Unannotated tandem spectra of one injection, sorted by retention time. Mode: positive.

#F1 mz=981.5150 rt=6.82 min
127.044 <5>
193.168 <3>
227.143 <4>
692.870 <4>
717.305 <4>
813.934 <7>
863.373 <6>
870.478 <3>
906.760 <5>
932.265 <12>
963.480 <4>
966.842 <4>
976.053 <5>
981.501 <100>

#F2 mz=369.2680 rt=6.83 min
114.094 <69>
137.025 <63>
139.085 <77>
185.097 <55>
185.111 <62>
209.165 <100>
214.115 <50>
226.183 <98>
243.121 <66>
265.232 <49>
278.173 <95>
329.035 <50>
329.142 <94>
329.223 <64>

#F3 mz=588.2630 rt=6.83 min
100.110 <100>
100.116 <79>
207.061 <20>
239.115 <38>
292.185 <26>
311.260 <51>
449.200 <23>
465.185 <27>
507.146 <18>
516.934 <19>
569.306 <22>
571.268 <21>
580.443 <35>
588.262 <37>

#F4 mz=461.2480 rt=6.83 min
135.081 <37>
173.066 <40>
175.157 <39>
246.103 <45>
274.104 <47>
319.202 <60>
373.206 <42>
379.306 <96>
383.074 <42>
387.258 <74>
426.259 <43>
443.199 <39>
444.278 <100>
447.226 <38>

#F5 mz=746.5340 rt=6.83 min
130.067 <2>
307.091 <2>
320.172 <3>
346.178 <2>
415.157 <3>
415.184 <2>
535.334 <3>
546.312 <2>
563.745 <2>
594.162 <2>
630.350 <4>
664.749 <2>
689.165 <2>
746.541 <100>

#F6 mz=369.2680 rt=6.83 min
95.092 <100>
131.090 <41>
137.065 <58>
151.072 <41>
161.063 <40>
179.126 <50>
183.066 <48>
235.143 <40>
249.185 <58>
271.075 <36>
305.093 <35>
308.173 <41>
315.058 <34>
329.135 <38>

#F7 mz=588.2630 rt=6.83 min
96.089 <24>
100.111 <100>
100.121 <24>
138.067 <28>
207.066 <40>
314.099 <23>
369.221 <22>
389.252 <28>
448.176 <32>
449.196 <89>
464.193 <22>
466.192 <34>
506.195 <23>
588.266 <23>

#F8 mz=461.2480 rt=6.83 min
207.064 <25>
252.167 <38>
273.184 <16>
283.181 <19>
329.193 <15>
333.180 <17>
370.169 <17>
371.285 <16>
376.212 <15>
443.230 <15>
443.314 <16>
444.248 <17>
444.270 <35>
461.242 <100>

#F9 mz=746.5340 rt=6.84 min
85.069 <2>
120.084 <2>
234.081 <4>
265.103 <3>
371.135 <3>
385.130 <3>
415.151 <4>
423.371 <2>
536.185 <2>
571.308 <3>
602.247 <3>
634.350 <3>
669.632 <3>
746.543 <100>

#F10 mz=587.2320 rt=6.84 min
100.113 <2>
295.106 <3>
446.167 <3>
447.182 <15>
448.187 <100>
449.189 <20>
464.183 <48>
465.186 <24>
465.201 <9>
466.201 <17>
467.205 <5>
569.242 <5>

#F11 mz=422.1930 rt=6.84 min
77.043 <54>
93.071 <82>
95.086 <53>
109.104 <68>
121.102 <60>
133.104 <100>
135.118 <54>
163.145 <59>
175.151 <51>
189.165 <49>
201.165 <80>
207.066 <52>
215.177 <80>
217.195 <51>

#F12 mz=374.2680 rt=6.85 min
93.071 <4>
123.116 <4>
150.129 <6>
175.085 <5>
237.146 <5>
260.144 <6>
271.100 <4>
292.229 <100>
293.229 <18>
310.274 <4>
315.223 <7>
333.140 <6>
346.258 <4>
356.241 <5>

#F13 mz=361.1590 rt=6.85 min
105.074 <58>
121.100 <38>
161.118 <44>
175.120 <35>
180.038 <36>
199.113 <58>
220.101 <82>
259.170 <48>
261.133 <55>
280.025 <39>
280.154 <40>
299.203 <39>
303.155 <44>
321.169 <100>

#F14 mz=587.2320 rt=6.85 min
406.173 <4>
434.172 <2>
435.186 <2>
446.167 <3>
447.179 <13>
448.186 <100>
449.191 <17>
464.182 <48>
465.186 <25>
466.191 <9>
466.207 <7>
467.196 <3>
569.240 <5>

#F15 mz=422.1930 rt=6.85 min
107.082 <46>
133.103 <46>
149.131 <58>
149.138 <56>
161.132 <40>
173.131 <35>
189.160 <37>
201.163 <37>
203.176 <43>
203.189 <100>
227.185 <35>
257.230 <54>
381.228 <36>
422.194 <45>

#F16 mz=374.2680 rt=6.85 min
107.090 <4>
237.114 <4>
274.216 <8>
275.174 <4>
287.062 <4>
292.228 <100>
293.218 <4>
293.230 <12>
309.181 <3>
313.196 <4>
356.222 <3>
357.217 <3>
357.252 <4>
358.222 <4>

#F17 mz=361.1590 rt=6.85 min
100.118 <76>
114.089 <71>
128.109 <72>
152.156 <66>
169.072 <99>
193.132 <90>
197.178 <87>
228.118 <93>
230.156 <65>
245.119 <68>
326.288 <100>
331.188 <88>
343.197 <94>
361.162 <71>

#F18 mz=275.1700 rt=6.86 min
88.074 <86>
88.082 <28>
91.053 <29>
102.094 <35>
105.074 <32>
106.087 <45>
107.087 <66>
133.099 <58>
160.122 <23>
257.267 <100>
257.279 <44>
258.195 <24>
265.152 <28>
275.169 <32>

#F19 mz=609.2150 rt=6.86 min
296.243 <2>
297.114 <2>
409.255 <2>
487.171 <100>
488.176 <27>
506.174 <4>
508.188 <5>
527.302 <3>
570.124 <3>

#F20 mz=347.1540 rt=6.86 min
123.079 <37>
145.104 <47>
161.093 <37>
165.096 <43>
175.085 <54>
177.138 <59>
209.078 <37>
216.130 <38>
219.182 <55>
247.179 <100>
288.182 <43>
289.142 <62>
307.203 <41>
329.213 <52>

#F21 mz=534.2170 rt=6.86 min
186.161 <84>
187.152 <90>
267.127 <73>
271.140 <69>
280.162 <58>
365.152 <94>
378.040 <64>
393.218 <61>
422.238 <100>
469.219 <88>
471.106 <64>
481.262 <70>
505.278 <66>
524.794 <79>

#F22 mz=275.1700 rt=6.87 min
70.062 <10>
70.068 <9>
77.042 <10>
88.077 <64>
89.080 <15>
102.092 <32>
106.087 <49>
107.084 <13>
107.093 <12>
133.102 <11>
173.134 <15>
231.254 <15>
257.266 <100>
258.280 <11>

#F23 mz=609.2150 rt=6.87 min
121.025 <2>
265.143 <2>
304.161 <3>
316.301 <4>
343.164 <2>
454.887 <2>
487.173 <100>
488.177 <18>
511.214 <5>
539.327 <5>
545.146 <3>
567.329 <3>
572.143 <3>
573.328 <4>

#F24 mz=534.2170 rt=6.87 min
83.091 <79>
119.060 <100>
149.036 <61>
185.080 <53>
192.115 <57>
223.141 <64>
253.106 <51>
283.139 <57>
362.199 <53>
381.249 <71>
397.200 <66>
471.287 <53>
517.285 <71>
534.212 <74>

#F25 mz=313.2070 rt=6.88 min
85.071 <19>
91.057 <29>
93.072 <33>
105.073 <21>
107.084 <27>
119.088 <28>
135.121 <28>
141.129 <100>
142.133 <19>
143.087 <20>
153.130 <35>
156.060 <19>
254.196 <19>
277.219 <22>

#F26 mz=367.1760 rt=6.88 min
149.110 <11>
205.128 <10>
271.074 <41>
271.084 <30>
272.095 <14>
281.140 <12>
282.005 <10>
286.084 <9>
286.217 <11>
297.806 <9>
327.132 <65>
327.145 <100>
327.159 <32>
349.209 <9>

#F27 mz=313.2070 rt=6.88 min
79.053 <20>
83.087 <25>
93.068 <17>
93.075 <35>
95.085 <19>
97.101 <41>
103.061 <19>
105.074 <37>
141.127 <100>
163.110 <20>
187.153 <19>
190.007 <40>
232.178 <16>
277.213 <26>

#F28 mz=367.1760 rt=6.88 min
149.016 <4>
157.128 <4>
179.069 <5>
197.008 <5>
207.052 <4>
207.065 <9>
236.249 <6>
247.094 <4>
267.133 <9>
271.074 <20>
271.085 <28>
284.153 <4>
327.141 <100>
328.161 <6>

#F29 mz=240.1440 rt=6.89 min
170.093 <33>
170.101 <24>
171.104 <43>
182.096 <15>
184.112 <13>
196.113 <39>
197.118 <39>
210.126 <100>
210.139 <22>
211.124 <17>
211.135 <18>
224.148 <32>
225.113 <23>
225.149 <25>

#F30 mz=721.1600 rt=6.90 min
207.065 <40>
229.088 <23>
465.098 <31>
482.137 <23>
503.075 <44>
503.479 <27>
537.594 <23>
597.108 <59>
597.130 <100>
598.127 <25>
611.134 <49>
612.137 <29>
681.249 <30>
694.189 <29>

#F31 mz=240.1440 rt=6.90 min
140.057 <16>
170.097 <84>
171.102 <46>
184.113 <22>
196.112 <61>
197.123 <62>
210.127 <100>
211.131 <27>
211.142 <25>
224.141 <26>
225.114 <21>
225.146 <23>
225.157 <56>
238.166 <20>

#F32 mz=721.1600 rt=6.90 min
229.078 <16>
229.088 <9>
450.194 <19>
465.110 <13>
481.139 <11>
597.102 <9>
597.127 <11>
597.151 <11>
598.119 <19>
611.152 <10>
612.140 <20>
627.161 <10>
703.299 <15>
721.169 <100>

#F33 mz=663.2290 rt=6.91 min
353.153 <46>
359.182 <40>
413.040 <46>
433.196 <48>
450.239 <33>
465.167 <100>
466.166 <40>
479.178 <32>
542.193 <55>
583.132 <36>
587.226 <65>
587.254 <40>
620.481 <34>
623.253 <32>

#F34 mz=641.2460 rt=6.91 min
147.054 <4>
297.104 <4>
335.127 <4>
460.680 <4>
470.161 <3>
487.171 <10>
487.186 <11>
488.133 <4>
488.184 <100>
489.190 <27>
489.728 <5>
557.293 <3>
609.231 <4>
641.255 <14>

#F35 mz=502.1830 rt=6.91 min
114.093 <8>
143.113 <9>
214.024 <6>
247.097 <6>
305.094 <11>
331.107 <26>
331.121 <31>
332.120 <6>
403.104 <100>
404.107 <11>
406.274 <7>
439.204 <7>
485.281 <6>
496.433 <7>

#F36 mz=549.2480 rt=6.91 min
151.106 <57>
197.992 <58>
209.085 <60>
253.200 <57>
329.769 <100>
343.095 <48>
387.225 <99>
393.186 <55>
450.246 <60>
469.089 <55>
477.250 <49>
489.233 <75>
511.775 <62>
513.190 <48>

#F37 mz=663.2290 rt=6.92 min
207.065 <37>
222.132 <35>
359.076 <49>
371.129 <33>
395.204 <42>
419.106 <60>
465.164 <46>
509.153 <56>
541.211 <57>
542.198 <62>
545.161 <32>
628.226 <39>
645.469 <35>
663.224 <100>

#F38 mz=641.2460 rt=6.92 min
173.135 <4>
338.137 <4>
365.127 <5>
462.172 <4>
481.098 <4>
487.176 <15>
488.181 <100>
488.196 <31>
489.185 <26>
519.188 <5>
520.203 <4>
562.346 <5>
609.230 <4>
610.244 <4>

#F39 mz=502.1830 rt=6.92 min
139.113 <17>
179.118 <29>
207.071 <26>
227.139 <24>
306.107 <19>
309.120 <19>
331.121 <88>
379.930 <30>
384.209 <25>
403.095 <100>
403.117 <64>
404.102 <49>
438.094 <18>
473.239 <29>

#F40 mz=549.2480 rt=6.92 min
91.060 <85>
230.256 <49>
255.170 <100>
265.125 <50>
282.925 <46>
324.201 <45>
326.760 <50>
360.168 <91>
360.303 <72>
411.041 <67>
437.087 <46>
445.202 <57>
447.284 <43>
489.268 <49>

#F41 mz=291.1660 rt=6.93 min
91.053 <22>
93.070 <23>
105.072 <65>
107.085 <40>
117.074 <30>
119.086 <26>
121.103 <18>
123.079 <30>
131.090 <34>
135.081 <100>
145.104 <38>
149.095 <25>
157.101 <19>
161.096 <27>

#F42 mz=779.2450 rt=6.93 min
275.209 <2>
349.124 <91>
349.198 <5>
350.113 <3>
350.128 <7>
417.066 <2>
475.098 <100>
476.100 <20>
505.142 <5>
516.245 <3>
741.225 <2>
761.256 <2>
764.821 <3>
779.244 <4>

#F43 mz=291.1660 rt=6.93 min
79.054 <41>
91.055 <69>
93.072 <23>
105.072 <33>
107.085 <28>
109.063 <29>
117.070 <37>
119.086 <36>
131.088 <46>
135.080 <100>
135.087 <29>
145.102 <43>
151.076 <54>
207.143 <39>

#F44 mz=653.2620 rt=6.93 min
147.059 <3>
189.052 <10>
233.042 <6>
271.084 <3>
289.095 <3>
327.073 <2>
327.138 <4>
349.123 <100>
350.128 <10>
375.201 <4>
425.231 <2>
481.255 <3>
545.232 <3>
588.156 <3>

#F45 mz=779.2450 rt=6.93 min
245.083 <4>
327.130 <3>
349.125 <100>
350.118 <3>
350.132 <3>
454.110 <3>
475.100 <92>
476.102 <7>
537.526 <3>
604.285 <4>
627.240 <5>
664.236 <3>
761.254 <4>
775.629 <3>

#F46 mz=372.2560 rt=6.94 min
109.098 <13>
142.163 <12>
149.016 <15>
149.025 <71>
152.142 <13>
163.082 <12>
171.200 <12>
180.140 <16>
191.084 <13>
230.201 <21>
272.198 <14>
290.211 <100>
291.214 <21>
331.186 <15>

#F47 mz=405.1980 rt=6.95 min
124.086 <33>
129.054 <35>
135.087 <71>
149.023 <100>
163.078 <32>
175.097 <37>
220.073 <49>
291.100 <55>
324.189 <42>
334.172 <53>
343.228 <47>
369.205 <37>
387.217 <72>
388.230 <37>

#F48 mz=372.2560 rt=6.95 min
109.107 <11>
149.019 <36>
149.032 <46>
152.146 <10>
155.050 <13>
165.071 <9>
207.060 <21>
272.206 <24>
286.185 <12>
290.211 <100>
290.226 <53>
297.039 <24>
311.133 <10>
331.172 <13>

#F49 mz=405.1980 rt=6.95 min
97.108 <15>
121.105 <13>
135.080 <100>
135.089 <46>
149.128 <18>
149.135 <16>
173.103 <14>
317.219 <19>
344.235 <17>
345.171 <16>
347.182 <13>
347.266 <16>
364.298 <18>
388.310 <13>

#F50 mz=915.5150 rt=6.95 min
157.064 <4>
413.138 <4>
454.134 <9>
485.155 <3>
485.194 <4>
598.628 <3>
738.952 <5>
760.878 <5>
815.080 <3>
831.428 <3>
865.377 <3>
897.877 <4>
907.877 <3>
915.503 <100>

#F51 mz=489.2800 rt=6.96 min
152.107 <11>
252.196 <6>
296.226 <6>
347.267 <14>
369.235 <29>
369.252 <16>
370.245 <6>
386.269 <100>
387.272 <16>
387.284 <7>
429.275 <77>
430.274 <21>
446.300 <66>
447.316 <8>

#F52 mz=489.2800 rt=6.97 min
347.255 <15>
369.242 <60>
370.241 <15>
386.267 <100>
387.267 <12>
387.280 <8>
413.252 <6>
429.271 <77>
429.287 <28>
430.277 <14>
446.297 <71>
446.323 <8>
447.305 <9>
472.272 <8>

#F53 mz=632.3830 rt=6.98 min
133.093 <19>
228.141 <26>
376.252 <17>
416.270 <24>
434.281 <100>
462.167 <24>
466.709 <26>
588.410 <18>
589.253 <25>
597.431 <22>
614.299 <28>
614.382 <49>
615.260 <24>
615.380 <24>

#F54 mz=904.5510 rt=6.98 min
121.068 <7>
133.082 <9>
133.088 <8>
165.091 <7>
209.121 <6>
309.210 <6>
573.349 <6>
671.869 <10>
824.313 <12>
887.528 <27>
888.541 <6>
888.562 <6>
894.541 <7>
904.549 <100>

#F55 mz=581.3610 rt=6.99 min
143.091 <11>
145.105 <14>
159.121 <11>
175.149 <14>
279.170 <20>
279.224 <12>
377.222 <11>
403.245 <12>
406.316 <11>
450.212 <15>
477.041 <11>
563.161 <13>
563.260 <13>
581.366 <100>

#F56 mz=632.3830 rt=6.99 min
143.110 <49>
401.117 <47>
434.278 <47>
434.296 <100>
506.950 <55>
507.238 <48>
571.078 <57>
578.307 <70>
582.369 <48>
586.322 <54>
589.347 <54>
600.222 <55>
601.271 <48>
601.859 <70>

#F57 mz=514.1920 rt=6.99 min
123.010 <45>
141.020 <68>
141.027 <63>
174.060 <48>
212.073 <55>
214.121 <49>
272.060 <82>
291.159 <59>
391.150 <52>
396.036 <100>
471.377 <53>
472.257 <47>
473.311 <55>
497.201 <60>

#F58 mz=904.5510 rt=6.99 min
133.077 <9>
209.111 <10>
295.157 <9>
417.169 <11>
597.310 <15>
637.213 <10>
639.412 <13>
646.302 <10>
837.897 <15>
878.711 <9>
885.458 <12>
887.488 <10>
888.513 <17>
904.546 <100>

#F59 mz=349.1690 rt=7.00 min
83.089 <17>
133.109 <32>
199.093 <26>
251.178 <23>
256.281 <19>
261.184 <18>
274.192 <17>
283.223 <23>
287.175 <31>
293.217 <29>
300.228 <25>
307.201 <43>
331.274 <22>
333.180 <100>

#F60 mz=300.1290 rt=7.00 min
84.049 <3>
95.050 <5>
107.045 <4>
107.052 <8>
129.071 <8>
131.090 <3>
135.081 <77>
136.081 <5>
144.086 <3>
172.077 <100>
173.079 <7>
200.073 <3>
254.158 <11>
282.155 <5>

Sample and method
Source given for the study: cover crops
Preparation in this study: Root exudates analyzed by UPLC coupled to Xevo G2-XS Q-TOF mass spectrometer in fast DDA mode.
Sample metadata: material: root exudate
Dataset: CoverCrop RootExudates LCMS/MS DDA
Repository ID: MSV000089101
